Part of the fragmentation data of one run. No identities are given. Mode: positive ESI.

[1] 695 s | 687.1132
mz,intensity
255.2261,39
332.1410,10
334.1324,25
335.1405,13
378.1918,16
408.1355,100
409.1339,62
459.2161,19
640.2957,16
666.6321,25
667.6119,24
668.5567,11
669.2874,30
670.2856,10

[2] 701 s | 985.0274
mz,intensity
787.4368,7
843.5471,11
844.5378,8
870.5345,6
871.6039,5
885.5059,7
899.5483,9
900.5300,11
941.6718,6
956.6833,91
957.6121,100
958.6315,55
966.6688,6
967.6191,5

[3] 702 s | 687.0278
mz,intensity
255.1728,40
283.1909,23
334.1156,21
371.2230,15
408.0781,56
459.2054,18
649.2750,20
667.5436,100
667.8201,14
668.4253,34
668.6533,17
669.1995,49
669.3856,26
669.5687,14

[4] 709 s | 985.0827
mz,intensity
787.4845,6
843.5964,10
844.5588,10
845.5673,6
871.5566,7
885.5686,7
899.5513,8
900.5798,9
901.5635,5
956.6951,81
957.6398,100
958.6538,46
966.5884,9
967.5772,4

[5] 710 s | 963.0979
mz,intensity
510.3029,10
566.3201,7
623.3749,30
624.3055,7
637.3941,16
736.4481,21
750.4528,16
751.4888,8
849.5532,100
850.4871,42
863.5667,25
864.5279,15
934.5854,22
935.5869,14

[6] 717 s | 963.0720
mz,intensity
609.3016,10
623.3704,26
624.3785,7
637.3950,15
722.4317,8
736.4777,17
737.4445,7
750.4844,20
849.5555,100
850.5061,47
863.5617,19
864.5272,8
934.6276,20
935.5722,13

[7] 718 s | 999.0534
mz,intensity
857.5919,6
858.6070,9
884.6320,6
885.5705,11
886.5730,7
899.6011,5
900.6059,5
913.5176,6
914.5571,6
970.6590,79
971.6671,100
972.6883,40
980.6619,7
981.5925,5

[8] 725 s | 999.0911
mz,intensity
858.6277,6
859.5699,5
884.5887,4
885.5790,13
886.5316,8
899.6176,5
913.5032,7
914.5395,8
955.7355,5
970.6472,86
971.6592,100
972.6317,62
980.6019,5
981.5912,4

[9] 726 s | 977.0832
mz,intensity
354.2642,9
510.3159,8
580.3530,9
623.3607,11
637.3917,24
638.3477,8
750.4586,25
751.4277,10
863.5570,100
864.5120,42
948.6852,20
949.6675,8
970.6017,7
971.5884,9

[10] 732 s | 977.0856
mz,intensity
354.2333,9
510.3057,11
580.3806,9
623.3839,12
637.3806,35
638.3793,8
722.5137,8
750.4551,32
751.4575,9
806.5502,6
863.5922,100
864.4874,47
948.6182,16
949.6392,10

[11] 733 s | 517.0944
mz,intensity
361.1982,100
361.6544,36
362.1956,74
389.6918,49
418.1917,56
418.7238,36
446.2140,34
455.1509,33
460.2282,51
493.7373,40
506.6931,42
507.7251,79
508.2299,34
508.7325,40

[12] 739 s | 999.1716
mz,intensity
801.4852,6
857.5618,7
858.6522,11
884.5945,5
885.5553,13
899.4520,5
913.6220,7
914.5884,8
954.7249,7
970.6697,79
971.6708,100
972.6805,44
980.5845,6
981.5927,7

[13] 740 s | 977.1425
mz,intensity
354.2297,13
580.3629,8
581.3174,6
623.4075,14
624.3147,5
637.3541,23
638.3520,10
722.4254,7
750.4300,31
751.4276,9
863.5659,100
864.5368,43
948.6296,14
949.5533,6

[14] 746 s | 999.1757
mz,intensity
801.5674,4
857.5038,5
858.5178,4
859.6259,6
868.5855,5
885.5788,9
886.5786,6
900.6091,7
914.6254,7
915.5955,4
970.6586,70
971.6257,100
972.6423,50
981.6548,7

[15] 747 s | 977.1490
mz,intensity
354.3059,10
467.3431,10
510.3042,10
580.3100,11
623.3969,14
637.3876,27
638.3926,9
750.4882,23
751.5134,11
863.5768,100
864.5472,43
948.6110,14
949.6440,11
970.6664,10

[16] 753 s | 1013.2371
mz,intensity
784.4297,9
871.5717,6
873.5765,11
897.5659,14
898.5999,7
899.5951,7
900.5744,12
913.5000,7
914.6028,8
929.6121,8
984.7325,60
985.6846,75
986.6463,100
995.6116,7

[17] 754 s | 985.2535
mz,intensity
843.5652,7
844.6133,11
871.5524,8
872.5117,8
885.5317,9
900.5248,7
956.7183,91
957.6636,100
958.6159,44
966.6283,6
967.6793,7
982.6813,16
983.0211,7
983.7461,53

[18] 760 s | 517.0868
mz,intensity
210.1545,24
361.1636,100
361.6580,39
362.1577,21
389.6618,21
417.7079,46
446.2199,27
474.2434,21
501.7346,20
502.7216,44
503.2118,32
503.6828,25
506.7055,20
507.7769,22

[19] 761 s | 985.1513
mz,intensity
637.5075,6
750.4752,6
843.6614,7
870.6312,6
871.5303,12
877.5868,16
885.4210,6
899.5781,8
956.6367,97
957.6666,100
958.7560,19
967.6362,10
981.6917,7
982.7673,93

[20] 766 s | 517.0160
mz,intensity
333.1865,14
361.1918,53
361.6744,15
362.1697,34
417.7766,12
461.2237,21
474.2721,24
476.1177,17
493.7231,15
497.1207,20
499.2136,18
507.1971,16
507.7101,29
515.3608,100

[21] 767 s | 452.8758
mz,intensity
295.2079,9
309.1513,32
310.3240,14
311.1890,8
325.1702,21
410.2595,15
411.1662,42
413.2083,100
431.8099,15
432.4921,20
432.8365,12
433.1700,30
434.2504,14
435.2957,18

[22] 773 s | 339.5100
mz,intensity
163.2024,5
171.1237,4
195.1524,4
199.1745,6
209.1674,5
213.1914,6
223.1596,5
227.1473,9
241.1805,10
255.1699,10
303.2778,30
304.2678,7
321.2926,100
322.2568,14

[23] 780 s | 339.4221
mz,intensity
123.1564,17
153.1469,10
181.1050,14
235.0133,10
255.1795,18
263.2093,12
269.1511,10
279.2864,13
282.8978,15
302.3070,14
303.1967,20
304.3032,10
320.2116,13
321.2937,100

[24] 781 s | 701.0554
mz,intensity
300.9411,3
419.2206,15
420.1771,3
459.3253,3
655.1819,3
663.4205,3
664.5396,9
665.5938,4
681.2664,3
682.5745,100
683.5425,52
684.5770,17
693.1130,3
699.4040,8

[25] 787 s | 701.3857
mz,intensity
419.2852,5
627.3658,4
640.3165,4
646.4896,3
663.2732,5
664.5985,15
665.3901,9
665.6658,6
667.3812,4
682.6091,100
683.5876,42
684.5493,12
699.2914,17
699.4376,3

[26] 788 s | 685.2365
mz,intensity
282.2798,5
335.1741,6
407.1994,11
429.0202,8
640.2889,9
647.2872,7
648.5910,9
649.4728,11
665.2487,5
666.6031,100
667.5895,46
668.6030,36
669.4203,5
683.3704,10

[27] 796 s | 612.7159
mz,intensity
255.1352,21
271.1973,20
300.9716,20
313.1640,100
331.1721,21
333.1346,43
415.2449,23
509.4008,32
566.3499,20
570.0123,28
593.3126,21
594.3837,59
595.2444,33
601.6053,22

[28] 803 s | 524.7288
mz,intensity
177.0850,16
189.1342,34
251.0881,13
257.1694,44
283.2231,55
300.9606,31
301.2021,17
327.1172,26
339.1809,100
340.1591,16
451.2827,53
452.3042,28
507.2259,68
508.3215,21

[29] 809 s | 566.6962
mz,intensity
254.0985,4
341.2891,81
342.2826,11
385.7537,10
386.2553,4
387.2532,100
387.7461,57
388.2093,44
388.7083,17
389.2243,13
415.1494,5
507.1772,6
509.1766,7
551.2579,13

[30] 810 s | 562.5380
mz,intensity
281.3104,100
282.2706,36
449.0491,18
495.0381,23
497.0246,22
505.1365,16
507.0600,42
508.0325,24
513.0363,52
515.0323,37
525.0304,20
544.3950,19
545.1432,21
545.4478,22

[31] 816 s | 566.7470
mz,intensity
327.2284,6
341.3322,4
344.3337,9
346.2836,7
358.3623,12
372.3483,7
414.4806,5
463.3747,5
468.3949,6
482.4420,5
511.3586,16
521.2603,5
551.3176,100
564.5624,5

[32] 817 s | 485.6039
mz,intensity
255.1332,42
297.8669,29
305.1354,25
343.0855,45
413.0529,23
424.4285,31
427.2118,41
429.2820,37
441.1894,36
463.8658,26
465.8966,24
467.3835,57
481.4678,48
483.2787,100

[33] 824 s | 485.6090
mz,intensity
256.1493,49
311.2841,38
341.1539,48
387.1484,43
425.4010,52
429.1698,42
439.2443,52
441.1229,68
441.3832,38
457.1626,44
466.2571,79
467.2068,100
468.2754,72
469.0273,51

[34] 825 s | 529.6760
mz,intensity
283.2679,36
349.1186,44
411.2460,55
459.0995,41
473.1354,32
483.1661,43
484.2122,38
485.1548,64
487.0944,72
510.3114,65
511.2305,36
512.3402,71
512.9227,30
513.2758,100

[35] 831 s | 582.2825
mz,intensity
271.0597,24
309.2891,32
520.3102,26
523.0585,34
524.1757,36
541.0623,42
562.9050,26
563.3633,34
563.9153,27
564.3073,34
564.5830,29
565.6417,31
571.6398,61
572.1072,100

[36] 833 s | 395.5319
mz,intensity
195.1818,14
199.1365,18
251.1802,12
253.1596,13
269.1338,32
270.1738,24
271.1292,18
293.1907,35
311.2084,37
312.3445,14
325.1737,28
376.8418,25
377.2610,100
378.3232,35

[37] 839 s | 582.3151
mz,intensity
282.3220,19
283.1872,19
298.3030,89
299.3178,19
311.3105,100
312.3332,28
469.2016,21
535.3284,36
536.3167,20
562.4875,41
563.3444,55
564.4689,38
565.2051,31
571.6976,38

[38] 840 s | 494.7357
mz,intensity
268.2629,10
270.3004,68
283.2026,22
299.2219,6
381.1466,13
439.1227,17
440.1812,9
466.2493,6
474.3692,8
475.2918,100
476.3081,46
477.2846,22
478.3067,13
479.3191,15

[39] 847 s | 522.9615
mz,intensity
270.3185,91
271.3043,17
298.3436,100
521.2922,3

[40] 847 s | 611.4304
mz,intensity
272.0535,24
275.0952,28
333.2043,100
354.9951,83
356.0950,28
429.2474,24
510.8031,26
517.1155,27
593.4230,28
593.7189,28
594.3459,55
600.3295,78
600.7367,72
601.2401,71

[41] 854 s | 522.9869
mz,intensity
255.1753,5
270.3195,97
283.0692,8
296.3387,5
298.3233,100
299.3265,21
330.6640,4
477.2421,5
478.2952,4
479.2776,4
482.1442,7
505.3296,8
506.3351,4
507.3888,5

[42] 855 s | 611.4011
mz,intensity
268.9629,10
285.0021,8
355.0395,100
356.0124,36
357.0019,24
357.9322,3
371.0924,2
535.3851,5
593.3444,4
600.6885,2
609.3984,3

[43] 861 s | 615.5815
mz,intensity
235.0879,22
236.2147,3
303.2565,8
304.1826,2
335.1620,100
336.1443,17
337.1656,4
356.9868,6
359.0060,5
579.3274,4
597.1754,3

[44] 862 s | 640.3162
mz,intensity
231.1121,31
242.7333,29
371.1954,21
429.3023,48
545.3523,21
554.2243,27
605.3949,22
621.4042,34
628.7570,32
629.2763,100
629.6322,83
630.6486,30
637.4453,33
640.3149,81

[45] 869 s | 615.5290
mz,intensity
235.1261,22
317.2196,17
335.2216,100
336.1577,23
357.0598,60
358.0223,33
359.0085,42
415.1966,41
416.2376,17
557.3613,82
558.3623,19
596.4851,28
597.3937,45
613.3959,32

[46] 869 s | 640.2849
mz,intensity
272.0510,26
289.1542,26
340.9439,24
445.3917,21
501.0538,21
503.2415,20
604.9846,43
617.3932,25
620.4524,22
621.2156,28
628.9032,29
629.4716,66
630.1468,39
638.4397,100

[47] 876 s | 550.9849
mz,intensity
277.1351,2
283.1274,3
297.2267,3
298.3385,40
299.3364,15
321.0846,2
385.1371,2
461.3751,2
504.2910,3
505.2670,4
506.0947,2
534.5576,5
535.3306,100

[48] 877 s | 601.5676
mz,intensity
265.1488,3
282.2455,5
317.1387,3
415.2151,7
475.2600,3
546.4281,3
547.6282,3
564.5470,13
565.5189,10
582.4911,100
583.0215,3
583.4548,39
584.0247,4
584.5705,10

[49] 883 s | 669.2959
mz,intensity
233.0712,27
327.1189,29
427.2814,42
429.4214,45
445.2290,100
487.3571,49
543.3289,25
545.4205,43
557.2386,77
558.3495,45
657.5230,25
657.8586,34
658.2206,63
658.7209,29

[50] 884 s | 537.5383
mz,intensity
197.1221,15
213.1398,9
215.0230,4
255.1473,100
256.1440,17
477.3438,2
491.2141,10
491.3705,7
492.4161,5
493.3261,2
520.4783,3

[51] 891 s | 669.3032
mz,intensity
333.0547,30
369.0648,23
371.2139,27
429.3728,22
445.2382,75
557.3208,100
558.2898,23
612.3686,23
649.3808,40
651.3264,47
658.2313,21
658.7255,27
659.3312,22
667.4044,79

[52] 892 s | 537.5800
mz,intensity
197.1113,13
213.0729,5
255.1164,100
256.1666,10
401.2531,12
421.3328,3
425.1873,3
473.2112,3
475.2627,4
491.2087,6
491.4541,3
497.2470,15
519.3770,3
520.4216,5

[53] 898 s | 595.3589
mz,intensity
213.1266,4
255.1469,33
256.1391,3
271.1185,19
272.0886,2
313.1539,100
314.0935,14
509.1939,2
593.4539,23
595.3662,7

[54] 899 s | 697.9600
mz,intensity
385.2386,53
429.2023,28
430.2068,26
487.2870,58
501.2979,100
502.4109,32
519.2909,72
652.9695,31
653.3618,74
654.2169,28
654.3975,28
686.9958,56
687.2120,48
691.3790,40

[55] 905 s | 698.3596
mz,intensity
231.0361,16
233.0922,20
259.0887,17
385.2463,52
429.2475,24
501.2827,100
502.2467,29
519.2043,35
533.2568,23
653.2291,45
654.0341,20
654.3577,33
686.8262,16
687.3290,24

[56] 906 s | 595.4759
mz,intensity
213.1122,3
255.1072,24
271.1281,12
311.1713,3
313.1602,100
314.1602,14
315.1598,3
593.4689,32

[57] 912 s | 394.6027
mz,intensity
134.1360,100
135.1317,10
210.1282,2
211.0535,3
252.2026,2
282.2049,6
308.1939,4
322.2557,34
323.2301,49
324.2254,9
337.3030,2
377.1918,2

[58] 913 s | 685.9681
mz,intensity
405.1965,32
515.3225,54
571.3970,16
640.3288,75
641.3631,13
665.4830,19
668.3066,29
669.2755,22
678.1605,15
678.8735,15
681.3392,44
682.3604,25
683.0193,24
683.4295,100

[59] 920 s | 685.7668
mz,intensity
214.2094,44
228.2403,14
324.3652,22
370.3649,17
430.0528,13
454.5215,23
518.3020,14
594.3964,18
613.6815,12
641.2670,63
666.3962,16
667.7098,34
675.2721,100
683.1914,23

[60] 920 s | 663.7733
mz,intensity
495.2315,11
496.1915,6
551.2618,60
551.9191,2
552.2771,23
553.3444,3
607.3285,100
608.2769,39
609.2691,5

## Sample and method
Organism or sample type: Fungi
Instrument: amaZon X
Preparation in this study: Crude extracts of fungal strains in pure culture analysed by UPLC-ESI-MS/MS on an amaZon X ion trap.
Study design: Crude extracts of many fungal strains isolated from plant root endosphere were profiled by UPLC-ESI-MS/MS for chemotaxonomy. Each run is a different strain in pure culture.
Material: crude extract of pure fungal culture
Method: UPLC-ESI-MS/MS, amaZon X
Setting: root endosphere isolate
Project: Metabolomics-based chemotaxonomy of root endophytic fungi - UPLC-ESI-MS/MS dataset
